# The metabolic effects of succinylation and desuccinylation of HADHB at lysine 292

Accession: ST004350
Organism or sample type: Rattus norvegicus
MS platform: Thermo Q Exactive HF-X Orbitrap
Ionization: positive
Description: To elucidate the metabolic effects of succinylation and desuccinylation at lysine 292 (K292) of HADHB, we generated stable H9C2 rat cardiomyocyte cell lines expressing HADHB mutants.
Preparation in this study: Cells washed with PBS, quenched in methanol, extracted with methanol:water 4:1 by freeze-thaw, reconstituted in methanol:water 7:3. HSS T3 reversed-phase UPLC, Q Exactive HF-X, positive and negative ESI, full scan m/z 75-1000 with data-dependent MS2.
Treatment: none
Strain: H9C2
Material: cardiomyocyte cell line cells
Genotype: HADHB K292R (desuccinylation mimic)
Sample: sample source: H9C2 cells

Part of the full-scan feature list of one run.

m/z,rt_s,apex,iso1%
110.091,421,7.5e6,-
88.078,421,7.5e6,-
100.323,421,4.9e6,-
110.338,421,3.3e6,-
110.087,422,9.7e6,-
100.319,422,6.8e6,-
99.332,422,4.4e6,-
88.074,422,8.3e6,-
110.342,422,2.9e6,-
242.284,423,3.5e6,-
426.341,423,3.3e6,-
102.092,423,3.0e6,-
399.339,424,8.6e6,-
407.386,424,3.9e6,-
326.378,424,2.7e6,-
704.515,424,2.6e6,-
425.368,425,7.7e6,-
469.393,425,4.9e6,-
280.250,425,4.7e6,-
676.503,425,4.3e6,-
108.081,425,1.9e6,-
86.097,425,5.4e6,-
751.541,425,4.0e6,-
94.066,425,2.5e6,-
507.317,425,2.2e6,-
731.609,426,3.8e6,-
89.060,426,3.7e6,-
752.559,426,2.4e6,-
707.535,427,4.3e6,-
721.549,427,2.0e6,-
806.576,428,5.0e6,-
351.322,428,4.9e6,-
593.367,428,3.6e6,-
809.584,428,3.1e6,-
788.611,428,2.1e6,-
368.353,428,1.9e6,-
763.559,428,4.0e6,63
349.295,429,4.7e6,-
371.277,429,3.2e6,-
651.410,430,8.1e6,35
904.683,430,2.1e6,-
417.378,430,1.2e6,-
722.508,431,1.1e7,-
723.502,431,5.1e6,-
766.527,431,4.8e6,-
727.463,431,2.8e6,-
525.401,431,2.6e6,-
431.277,431,7.7e6,23
481.375,431,7.1e6,-
683.430,431,6.5e6,41
526.432,431,5.1e6,-
482.407,431,4.8e6,-
124.597,431,2.8e6,-
113.591,431,2.7e6,-
113.595,431,1.7e6,-
909.655,431,1.7e6,-
743.435,431,1.3e6,-
87.045,431,1.2e6,-
102.585,431,1.1e6,-
699.405,432,3.1e6,-
438.380,432,2.2e6,-
121.065,432,2.1e6,-
573.396,432,1.6e6,-
731.609,432,1.2e6,-
247.206,432,9.4e5,-
611.354,433,9.6e6,34
655.383,433,4.9e6,38
485.346,433,4.8e6,22
419.276,433,4.1e6,-
397.294,433,2.9e6,-
529.373,433,2.6e6,-
904.698,433,2.1e6,66
118.065,433,1.6e6,-
435.251,433,1.5e6,-
525.304,433,1.2e6,-
479.279,434,6.2e6,-
441.324,434,5.9e6,28
860.672,434,3.6e6,-
577.389,434,1.8e6,-
315.180,434,1.5e6,-
340.320,434,1.2e6,-
865.627,435,3.0e6,-
593.367,435,1.5e6,-
229.217,435,8.5e5,-
523.301,436,5.1e6,-
534.370,436,1.7e6,-
425.339,436,9.0e5,-
111.330,436,8.6e5,-
89.060,436,8.3e5,-
620.584,437,8.7e5,-
419.260,437,3.9e6,-
719.525,437,1.9e6,-
834.593,437,9.2e5,-
691.470,438,1.5e6,-
368.353,438,1.2e6,-
881.591,438,8.6e5,-
342.337,439,3.1e6,25
861.674,439,1.8e6,-
837.564,439,1.6e6,41
129.139,439,1.1e6,-
88.113,439,1.0e6,-
358.368,439,8.7e5,-
370.369,439,8.7e5,-
816.643,440,9.3e6,54
821.599,440,7.7e6,40
820.601,440,4.8e6,-
759.567,440,3.6e6,-
516.391,440,3.3e6,-
781.525,440,3.2e6,-
604.443,440,2.1e6,-
864.629,440,1.6e6,-
780.553,440,1.5e6,-
809.584,440,1.4e6,-
766.581,440,1.4e6,-
762.588,440,1.3e6,-
806.563,440,1.3e6,-
676.502,440,1.3e6,-
565.368,440,1.2e6,-
112.896,440,9.4e5,-
648.467,440,9.2e5,-
794.600,440,8.1e5,-
733.557,440,1.2e7,-
776.568,440,9.6e6,51
737.498,440,5.3e6,46
753.480,440,3.7e6,-
560.414,440,3.0e6,-
472.365,440,2.8e6,-
797.506,440,2.1e6,-
665.421,441,1.2e7,35
693.475,441,1.1e7,37
709.449,441,6.7e6,37
76.501,441,1.1e6,-
628.501,442,1.5e6,-
614.481,442,9.0e5,-
128.101,443,2.1e6,-
539.417,443,1.9e6,-
570.460,443,1.6e6,-
139.107,443,1.5e6,-
128.107,443,1.4e6,-
129.339,443,9.0e5,-
139.113,443,8.5e5,-
540.450,443,5.7e6,34
496.421,443,5.4e6,29
495.387,443,4.2e6,-
584.477,443,3.5e6,-
526.430,443,2.9e6,-
117.094,443,1.3e6,-
117.099,443,8.3e5,-
451.365,444,9.3e6,28
336.311,444,6.3e6,-
319.285,444,4.5e6,22
341.265,444,4.0e6,22
431.393,444,9.1e5,-
401.263,445,8.6e6,22
452.396,445,4.4e6,34
408.368,445,3.0e6,24
357.239,445,1.9e6,-
118.333,445,9.1e5,-
83.061,446,4.1e6,-
547.382,446,2.2e6,36
591.407,446,9.7e5,-
113.071,446,8.1e5,-
503.350,447,4.7e6,32
498.401,448,1.1e7,25
459.327,448,7.4e6,25
410.346,448,5.6e6,25
542.423,448,5.3e6,-
777.568,448,4.0e6,46
415.303,448,3.9e6,-
519.328,448,2.3e6,34
475.306,448,2.0e6,35
793.540,448,1.4e6,49
393.321,448,9.6e5,-
431.277,448,9.1e5,-
104.115,448,8.2e5,-
732.556,449,7.0e6,-
772.612,449,5.2e6,45
401.291,449,2.6e6,-
379.304,449,1.2e6,-
366.319,449,8.6e5,-
750.537,449,1.1e6,-
878.634,450,1.1e6,66
524.370,450,8.8e5,34
834.607,451,3.7e6,45
749.521,451,1.6e6,-
839.572,451,1.5e6,-
855.545,451,9.3e5,-
790.589,452,8.1e6,45
733.547,452,7.9e6,-
728.592,452,7.4e6,45
795.538,452,3.4e6,-
811.517,452,2.5e6,43
707.492,452,1.0e7,42
751.518,452,6.7e6,36
723.468,452,6.0e6,34
767.494,452,3.8e6,42
679.440,453,1.0e7,34
686.539,453,1.2e6,-
78.058,453,8.5e5,-
124.087,454,6.4e6,-
628.501,454,1.7e6,-
598.490,455,3.9e6,33
584.475,455,2.5e6,31
642.519,455,2.2e6,-
142.610,455,1.1e6,-
553.431,455,1.0e6,-
509.402,455,2.2e6,-
131.604,455,9.4e5,-
554.463,457,4.2e6,33
540.449,457,3.2e6,30
510.436,458,3.2e6,25
734.549,458,3.1e6,29
503.335,458,6.7e6,29
605.425,458,3.7e6,36
577.367,458,3.1e6,41
465.379,458,2.9e6,20
649.451,458,1.5e6,-
561.398,459,9.8e6,30
441.319,459,1.1e6,-
436.364,459,1.1e6,27
533.344,460,6.4e6,24
557.442,460,4.2e6,-
496.419,460,3.6e6,27
401.263,460,2.4e6,-
495.387,460,8.1e5,-
385.294,461,8.4e6,22
363.309,461,7.9e6,21
489.318,461,5.9e6,26
407.338,461,5.2e6,25
445.289,461,4.4e6,22
452.396,461,3.9e6,27
408.368,461,2.6e6,23
421.351,461,2.4e6,36
459.307,461,2.2e6,21
451.365,461,2.1e6,30
319.284,461,1.6e6,21
394.353,461,1.4e6,28
466.412,461,1.3e6,29
355.282,461,1.1e6,-
750.537,461,8.6e5,-
445.407,461,3.2e6,27
333.300,461,8.2e5,-
734.563,462,2.5e6,38
772.619,462,8.7e5,-
396.332,463,3.1e6,23
401.287,463,2.8e6,23
335.278,463,1.7e6,24
440.359,463,1.4e6,29
352.307,464,2.1e6,25
892.654,464,1.6e6,53
461.286,464,8.9e5,-
848.629,465,4.2e6,45
357.260,465,1.8e6,20
853.587,465,1.6e6,43
918.706,465,1.4e6,59
869.562,465,1.2e6,-
704.580,465,1.1e6,-
804.601,466,9.1e6,49
124.087,466,7.9e6,-
809.558,466,3.6e6,-
825.531,466,2.2e6,46
765.535,467,6.3e6,45
781.501,467,3.4e6,-
737.480,468,5.7e6,42
79.615,468,9.2e5,-
744.585,468,8.8e5,59
693.455,468,9.1e6,42
700.559,468,1.9e6,50
686.539,468,8.9e5,38
656.528,469,2.7e6,42
612.508,471,5.2e6,33
642.517,471,1.8e6,-
874.679,471,1.4e6,69
598.489,471,3.3e6,36
567.450,471,1.3e6,-
523.421,472,1.0e6,-
619.441,473,6.8e6,37
591.386,473,4.1e6,33
554.463,473,2.5e6,33
663.462,473,2.5e6,-
635.408,473,1.8e6,-
679.432,473,1.0e6,54
547.359,474,4.1e6,25
499.359,474,3.0e6,31
879.642,474,2.2e6,53
136.347,474,1.1e6,-
568.477,475,2.5e6,44
487.360,476,1.0e7,28
510.435,476,2.2e6,30
503.335,476,1.2e6,25
517.349,477,7.8e6,25
733.547,477,2.6e6,-
457.348,477,1.6e6,32
524.453,477,2.7e6,26
479.393,477,1.6e6,31
452.396,477,1.2e6,28
408.368,477,9.0e5,26
443.336,478,2.2e6,27
413.325,478,1.4e6,29
438.378,478,1.1e6,-
835.615,479,2.6e6,55
445.312,479,9.8e5,-
352.307,480,8.9e5,-
396.331,480,1.3e6,24
911.631,480,1.2e6,45
83.061,481,1.9e6,-
906.674,481,1.9e6,54
862.640,482,4.6e6,50
867.598,482,2.8e6,43
883.576,482,1.6e6,44
678.488,482,1.0e6,-
818.623,483,1.2e7,45
823.574,483,6.6e6,46
839.546,483,3.1e6,41
830.660,483,2.3e6,45
124.087,483,6.6e6,8
795.526,483,4.4e6,46
751.496,485,6.2e6,42
744.586,485,1.0e6,29
81.172,485,8.7e5,-
714.570,486,2.0e6,36
76.281,486,1.4e6,-
700.558,486,1.3e6,36
76.831,486,1.1e6,-
707.466,486,9.8e6,40
678.480,487,9.9e5,-
670.545,488,2.3e6,41
656.528,489,1.6e6,39
791.582,490,2.2e6,-
124.087,491,9.6e6,7
83.061,491,2.4e6,-
619.416,493,6.6e6,34
626.519,493,1.7e6,38
612.507,493,1.2e6,-
792.587,496,1.2e6,34
575.391,497,5.1e6,34
568.476,497,1.0e6,35
582.495,498,1.6e6,38
807.561,498,8.6e5,-
664.452,500,1.0e6,-
881.619,502,2.6e6,54
920.681,502,1.5e6,49
897.598,502,1.3e6,49
925.649,502,1.1e6,50
876.666,503,3.8e6,49
837.591,504,6.0e6,50
853.559,504,2.3e6,52
774.598,504,1.3e6,45
832.632,505,7.8e6,50
730.572,505,2.9e6,33
834.652,505,1.2e6,-
793.567,505,1.1e7,43
809.531,505,3.8e6,39
772.611,505,9.2e5,60
686.539,506,4.9e6,43
765.512,507,6.8e6,43
642.516,508,7.8e6,34
643.515,508,2.7e6,28
124.087,508,1.1e7,-
714.579,508,1.2e6,-
721.487,509,1.2e7,43
728.592,509,2.1e6,48
714.570,509,1.6e6,34
77.838,509,1.5e6,-
78.389,509,1.2e6,-
599.489,511,2.5e6,-
932.720,512,9.2e5,48
677.457,514,1.0e7,38
124.087,514,8.6e6,-
83.061,514,2.2e6,-
684.564,514,2.1e6,41
670.545,514,1.1e6,45
626.519,514,9.9e5,37
429.241,518,1.7e6,24
413.266,518,1.7e6,35
87.092,518,1.2e6,-
391.285,519,8.2e5,-
124.087,520,4.4e6,-
700.558,524,1.1e7,-
890.680,524,9.6e6,53
744.580,524,9.5e6,39
97.076,524,8.3e6,-
846.656,524,8.1e6,-
939.653,524,6.2e6,-
911.602,524,5.1e6,-
101.072,524,3.8e6,-
111.092,524,3.2e6,-
85.077,524,2.5e6,-
955.640,524,2.3e6,-
888.701,524,2.0e6,-
756.553,525,1.1e7,-
120.967,525,1.0e7,-
730.533,525,9.2e6,45
807.574,525,9.1e6,-
806.565,525,9.1e6,-
701.564,525,7.9e6,47
772.515,525,6.9e6,-
804.551,525,6.6e6,-
834.594,525,5.8e6,-
766.570,525,5.1e6,39
